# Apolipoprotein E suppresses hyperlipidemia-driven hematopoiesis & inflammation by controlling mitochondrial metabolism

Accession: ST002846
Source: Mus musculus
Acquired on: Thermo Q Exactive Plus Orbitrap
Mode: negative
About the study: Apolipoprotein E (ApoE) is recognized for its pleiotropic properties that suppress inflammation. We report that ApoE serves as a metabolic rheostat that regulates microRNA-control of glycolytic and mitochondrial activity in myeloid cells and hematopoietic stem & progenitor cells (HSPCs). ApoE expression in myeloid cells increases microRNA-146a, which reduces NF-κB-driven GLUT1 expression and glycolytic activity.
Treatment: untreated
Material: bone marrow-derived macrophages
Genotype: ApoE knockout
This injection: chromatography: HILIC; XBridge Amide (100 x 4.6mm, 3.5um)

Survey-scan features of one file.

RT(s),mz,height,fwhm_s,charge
376,121.9997,5.4e4,10,-
376,305.0235,4.8e4,22,-
376,317.1245,4.0e4,15,-
378,143.0350,5.3e5,32,-
378,141.0116,1.6e5,56,-
378,112.0405,1.3e5,39,-
378,158.9950,7.8e4,120,-
378,259.0412,7.5e4,43,-
378,249.0981,7.3e4,48,-
378,294.0202,7.1e4,44,-
378,184.0383,5.7e4,14,-
378,400.1023,5.5e4,31,-
378,148.0616,5.0e4,12,-
378,306.0235,4.6e4,26,-
380,127.0766,4.5e5,48,-
380,134.0474,3.2e5,24,-
380,172.9581,2.9e5,112,-
380,238.0489,2.6e5,31,-
380,151.0613,2.5e5,22,-
380,243.0098,1.3e5,29,-
380,233.0668,1.1e5,41,-
380,167.8778,1.1e5,34,-
380,236.9713,9.6e4,87,-
380,303.0210,9.5e4,24,-
380,327.0761,8.6e4,26,-
380,300.0397,8.5e4,34,-
380,337.1330,8.4e4,41,-
380,141.0245,7.6e4,48,-
380,197.0490,7.6e4,62,-
380,232.9248,7.5e4,98,-
380,156.9843,7.3e4,120,-
380,119.0306,7.0e4,27,-
380,176.1012,5.9e4,33,-
380,290.0883,5.1e4,22,-
380,267.0543,5.1e4,32,-
380,120.0568,4.9e4,55,-
380,186.0409,4.7e4,12,-
380,170.0825,4.4e4,32,-
380,119.0254,4.3e4,55,-
380,138.0198,3.6e4,32,-
382,98.0247,1.8e5,38,-
382,74.0249,1.6e5,148,-
382,351.2029,1.3e5,26,-
382,240.0459,1.1e5,31,-
382,153.0671,1.0e5,15,-
382,271.0412,9.1e4,43,-
382,351.1122,7.1e4,99,-
382,413.1048,7.0e4,12,-
382,202.0723,6.3e4,38,-
382,118.0300,6.2e4,79,-
382,224.0332,5.5e4,27,-
382,170.0461,5.2e4,43,-
382,206.1116,5.0e4,17,-
382,307.1402,4.8e4,17,-
382,141.0779,4.7e4,34,-
382,267.0792,4.0e4,10,-
382,293.1243,3.9e4,10,-
383,127.0014,1.2e5,91,-
383,124.9994,1.1e5,56,-
383,139.0514,4.3e4,38,-
385,225.0438,3.2e5,27,-
385,101.0244,2.3e5,77,-
385,158.0460,2.2e5,41,-
385,190.9706,1.6e5,29,-
385,99.0087,1.4e5,34,-
385,260.9740,1.3e5,31,-
385,160.1062,9.9e4,24,-
385,354.9850,6.0e4,21,-
385,181.0509,5.8e4,9,-
385,175.0250,5.1e4,29,-
385,254.0440,5.1e4,8,-
385,311.0808,4.8e4,39,-
385,71.0503,4.7e4,10,-
385,336.9715,4.4e4,26,-
385,256.0596,4.1e4,24,-
385,154.9954,3.9e4,10,-
385,110.0248,3.6e4,46,-
387,277.0073,7.6e5,53,1
387,241.0306,6.8e5,99,-
387,173.0044,6.2e5,41,-
387,329.0469,5.1e5,27,1
387,215.0150,4.6e5,108,-
387,293.0700,3.9e5,29,-
387,223.0202,3.7e5,60,-
387,195.0876,3.6e5,19,1
387,171.0433,3.2e5,17,-
387,240.0282,2.8e5,15,-
387,114.9363,2.6e5,38,-
387,293.1607,1.8e5,15,-
387,238.9941,1.8e5,103,-
387,204.0514,1.7e5,12,-
387,192.9675,1.3e5,27,-
387,286.9122,1.3e5,26,-
387,113.0245,1.1e5,51,-
387,173.0403,1.1e5,15,-
387,319.0081,1.0e5,41,-
387,277.0330,9.9e4,38,-
387,188.0567,9.8e4,38,-
387,169.8777,9.6e4,36,-
387,281.0014,9.1e4,60,-
387,323.1175,8.0e4,55,-
387,221.0668,7.6e4,75,-
387,225.0650,7.5e4,12,-
387,163.0614,6.4e4,46,-
387,180.0417,6.0e4,113,-
387,249.1345,5.5e4,43,-
387,245.0068,5.3e4,15,-
387,87.0310,4.4e4,24,-
387,120.0204,4.2e4,15,-
387,359.0941,4.1e4,7,-
388,279.0391,9.7e5,10,1
388,161.0457,6.3e5,12,-
388,243.0276,2.6e5,99,-
388,175.0014,2.4e5,39,-
388,177.0407,1.2e5,15,-
388,158.9118,1.2e5,24,-
388,127.8974,1.2e5,55,-
388,235.9738,9.9e4,96,-
388,273.0566,9.6e4,36,-
388,331.0786,8.6e4,9,-
388,191.0563,8.5e4,55,-
388,154.0512,8.5e4,41,-
388,181.0720,8.2e4,53,-
388,242.0251,7.9e4,22,-
388,180.0880,7.9e4,146,-
388,223.0823,6.1e4,22,-
388,121.0140,5.0e4,46,-
388,140.9559,4.4e4,32,-
388,86.9872,4.0e4,39,-
390,208.9348,7.9e5,27,-
390,135.9711,3.1e5,104,-
390,210.9318,2.7e5,33,-
390,126.9051,2.1e5,43,-
390,243.0624,1.6e5,19,-
390,203.0233,1.6e5,75,-
390,306.0583,8.1e4,7,-
390,89.0133,7.5e4,38,-
390,209.9342,7.1e4,60,-
390,283.0289,6.6e4,73,-
390,275.0538,3.8e4,9,-
392,187.0614,1.1e6,14,1
392,94.9809,9.3e5,27,-
392,136.8917,8.5e5,8,-
392,119.0171,8.2e5,129,-
392,135.0314,6.4e5,17,-
392,122.9759,6.3e5,39,-
392,267.0907,6.1e5,115,1
392,83.0254,4.3e5,63,-
392,169.8342,3.0e5,10,-
392,135.8949,2.8e5,7,-
392,156.9979,1.8e5,31,-
392,194.9060,1.7e5,8,-
392,141.0221,1.4e5,80,-
392,132.9545,1.4e5,19,-
392,236.9529,1.3e5,19,-
392,314.9804,1.0e5,36,-
392,199.0193,7.2e4,10,-
392,251.0691,7.1e4,34,-
392,255.0880,6.2e4,29,-
392,235.0613,5.5e4,20,-
392,303.0838,5.5e4,17,-
392,281.1163,5.4e4,15,-
392,125.0357,5.3e4,53,-
392,299.1503,5.1e4,19,-
392,269.1397,4.9e4,14,-
392,249.0615,4.4e4,22,-
392,343.1404,4.3e4,19,-
392,272.1504,4.2e4,10,-
392,174.0041,4.2e4,12,-
392,91.0506,3.3e4,12,-
394,234.9759,2.5e5,92,-
394,165.0194,2.4e5,20,-
394,91.0303,2.2e5,24,-
394,96.9697,1.8e5,8,-
394,114.9363,1.8e5,8,-
394,159.0301,1.7e5,43,-
394,190.0375,1.6e5,22,-
394,171.8318,1.2e5,8,-
394,301.1659,1.1e5,38,-
394,168.8363,9.8e4,10,-
394,214.0278,9.0e4,10,-
394,239.0598,8.9e4,26,-
394,237.0536,7.2e4,20,-
394,315.1452,7.2e4,56,-
394,261.9776,6.5e4,8,-
394,156.9447,6.1e4,22,-
394,258.1349,5.8e4,17,-
394,191.1080,5.4e4,38,-
394,140.9724,5.1e4,29,-
394,223.0380,4.3e4,8,-
395,158.9392,1.0e6,27,-
395,253.0753,4.5e5,15,1
395,170.8333,2.0e5,20,-
395,172.8302,8.6e4,19,-
395,87.0119,7.7e4,31,-
395,227.0038,7.0e4,10,-
395,329.1610,6.3e4,20,-
395,239.1055,5.5e4,41,-
395,98.9667,5.0e4,20,-
395,174.8290,3.9e4,12,-
397,526.1655,3.7e5,14,1
397,257.1760,2.9e5,12,-
397,189.8616,2.5e5,14,-
397,129.0194,2.2e5,22,-
397,285.0377,1.7e5,12,-
397,167.0715,1.3e5,20,-
397,271.1552,1.1e5,24,-
397,137.0246,9.6e4,32,-
397,105.0191,8.4e4,7,-
397,345.1560,6.7e4,55,-
397,259.0284,6.1e4,8,-
397,137.9869,4.6e4,34,-
397,221.0821,4.4e4,22,-
397,464.1868,3.8e4,12,-
399,161.9358,1.8e5,17,-
399,198.0887,1.5e5,17,-
399,373.1511,1.2e5,8,-
399,192.0374,6.5e4,7,-
399,287.0346,6.0e4,17,-
399,120.0317,4.4e4,14,-
399,220.9961,4.3e4,36,-
399,192.8565,4.2e4,8,-
399,144.0456,3.9e4,17,-
399,311.1172,3.7e4,12,-
399,227.1654,3.6e4,10,-
400,166.0181,9.6e5,12,-
400,309.1017,5.4e5,12,1
400,285.1346,4.5e5,15,1
400,159.9394,4.4e5,17,-
400,193.0335,2.0e5,12,-
400,191.8583,1.5e5,15,-
400,242.9613,8.7e4,62,-
400,193.8541,7.8e4,14,-
400,190.8594,6.7e4,14,-
400,139.9873,6.7e4,17,-
400,142.9250,6.5e4,17,-
400,120.9771,5.8e4,15,-
400,299.1139,3.3e4,9,-
402,165.0385,5.9e5,14,-
402,233.0454,4.7e5,12,-
402,232.0490,3.3e5,10,-
402,271.1189,2.8e5,12,1
402,204.9425,1.4e5,20,-
402,173.0243,1.2e5,10,-
402,60.0183,9.9e4,10,-
402,214.8821,8.5e4,8,-
402,301.1295,8.1e4,53,-
402,373.0810,7.5e4,20,-
402,216.8785,7.2e4,7,-
402,282.9365,6.7e4,9,-
402,162.9340,4.6e4,14,-
402,115.0209,4.3e4,17,-
404,262.0382,9.1e5,9,-
404,217.0349,6.9e5,9,-
404,263.0345,6.4e5,9,-
404,131.0137,2.8e5,10,-
404,137.9914,2.3e5,19,-
404,164.0421,2.1e5,14,-
404,174.0243,2.0e5,9,-
404,159.8454,1.9e5,12,-
404,175.0206,1.9e5,10,-
404,161.8424,1.8e5,12,-
404,216.0386,1.7e5,9,-
404,163.0241,1.4e5,19,-
404,199.0088,1.2e5,19,-
404,307.0417,9.2e4,10,-
404,252.0016,9.2e4,26,-
404,247.0611,7.7e4,10,-
404,172.0279,7.2e4,9,-
404,231.0528,7.1e4,9,-
404,119.0307,7.1e4,20,-
404,235.0418,6.8e4,7,-
404,296.0087,6.2e4,17,-
404,107.0215,5.9e4,10,-
404,231.0661,5.8e4,10,-
404,297.0052,5.8e4,10,-
404,213.1862,3.7e4,20,-
405,261.0419,5.0e5,9,-
405,103.0400,3.6e5,14,-
405,103.0245,2.3e5,12,-
405,130.0173,1.8e5,12,-
405,191.0349,1.6e5,14,-
405,170.8294,1.6e5,12,-
405,306.0453,1.5e5,9,-
405,260.0454,1.3e5,10,-
405,225.0052,1.1e5,15,-
405,305.0489,9.6e4,9,-
405,127.8737,6.1e4,7,-
405,258.9757,6.1e4,10,-
405,258.0645,4.7e4,9,-
405,224.0088,4.5e4,19,-
405,304.0522,4.3e4,9,-
407,120.0351,5.4e5,21,-
407,203.0349,1.8e5,14,-
407,208.9911,1.6e5,21,-
407,207.9947,1.3e5,19,-
407,284.0049,1.2e5,19,-
407,202.0386,1.1e5,15,-
407,114.9364,1.0e5,10,-
407,217.0503,9.6e4,9,-
407,261.0767,7.8e4,9,-
407,134.8972,7.2e4,21,-
407,216.0541,7.1e4,7,-
407,259.0609,6.7e4,9,-
409,160.8422,9.2e5,19,-
409,162.8395,7.9e5,20,-
409,132.9003,7.7e5,7,-
409,139.9977,7.7e5,10,-
409,190.0545,6.8e5,9,-
409,137.8919,5.3e5,7,-
409,292.0231,2.8e5,24,-
409,357.1559,2.7e5,7,-
409,217.0115,2.5e5,79,-
409,177.8601,2.3e5,7,-
409,197.8081,2.2e5,5,-
409,174.8611,2.2e5,7,-
409,180.8598,2.2e5,10,-
409,159.9470,2.0e5,5,-
409,204.0434,1.9e5,21,-
409,195.8110,1.8e5,7,-
409,178.8592,1.7e5,7,-
409,153.8687,1.7e5,7,-
409,225.9995,1.7e5,7,-
409,315.1815,1.5e5,22,-
409,287.1501,1.5e5,24,-
409,199.8052,1.3e5,5,-
409,357.0620,1.3e5,9,-
409,176.8592,1.1e5,7,-
409,188.0929,1.1e5,12,-
409,155.8658,1.1e5,5,-
409,182.8616,1.0e5,10,-
409,99.9257,1.0e5,9,-
409,168.8578,1.0e5,9,-
409,219.0083,9.8e4,22,-
409,176.0389,9.7e4,7,-
409,179.8606,9.5e4,9,-
409,182.8570,8.8e4,7,-
409,157.9084,8.2e4,9,-
409,139.0012,8.2e4,10,-
409,199.0008,7.8e4,26,-
409,184.8317,7.8e4,9,-
409,181.0508,7.7e4,21,-
409,251.0679,7.7e4,9,-
409,206.0404,7.7e4,16,-
409,216.0148,7.6e4,12,-
409,258.1429,6.8e4,35,-
409,150.0561,5.6e4,26,-
409,158.8469,5.1e4,17,-
409,186.1137,4.9e4,26,-
409,109.0407,4.4e4,9,-
409,243.0077,4.4e4,9,-
409,180.8560,4.0e4,7,-
409,179.8571,4.0e4,9,-
409,120.0567,3.5e4,12,-
409,206.9984,3.4e4,12,-
411,116.9726,8.9e5,28,-
411,130.9574,5.8e5,9,-
411,132.9465,4.6e5,21,-
411,192.9587,2.1e5,14,-
411,176.9812,1.1e5,12,-
411,166.8607,7.9e4,9,-
411,220.9681,6.7e4,9,-
411,194.9558,6.6e4,16,-
411,203.9462,6.4e4,17,-
411,244.9676,6.0e4,10,-
411,238.9129,4.0e4,17,-
412,130.8894,1.0e6,23,-
412,173.9681,8.6e5,12,-
412,199.9645,5.1e5,12,-
412,94.9906,5.1e5,7,-
412,164.9841,4.4e5,21,-
412,175.9648,3.7e5,12,1
412,132.8865,3.4e5,24,1
412,218.9714,2.1e5,12,-
412,163.9878,2.1e5,21,-
412,278.9380,1.6e5,45,1
412,217.9749,8.9e4,10,-
412,277.9417,7.5e4,48,-
412,133.0524,7.4e4,24,-
412,266.9976,5.1e4,16,-
412,219.9717,4.7e4,9,-
412,182.9947,3.8e4,16,-
412,178.9583,3.3e4,14,-
414,128.8923,9.1e5,24,1
414,168.9143,1.5e5,24,-
414,152.9367,1.1e5,45,-
414,286.9684,1.0e5,29,-
414,285.9721,8.7e4,24,-
414,170.9114,8.1e4,28,-
414,125.9005,4.2e4,7,-
414,131.9569,4.0e4,43,-
416,173.0044,2.9e5,45,-
418,118.9696,2.2e5,28,-
418,131.8901,9.5e4,26,-
418,349.0363,3.7e4,17,-
419,193.0135,1.9e5,14,-
419,175.0014,1.1e5,47,-
419,114.0309,5.9e4,14,-
419,195.0106,5.8e4,14,-
419,262.0600,4.7e4,12,-
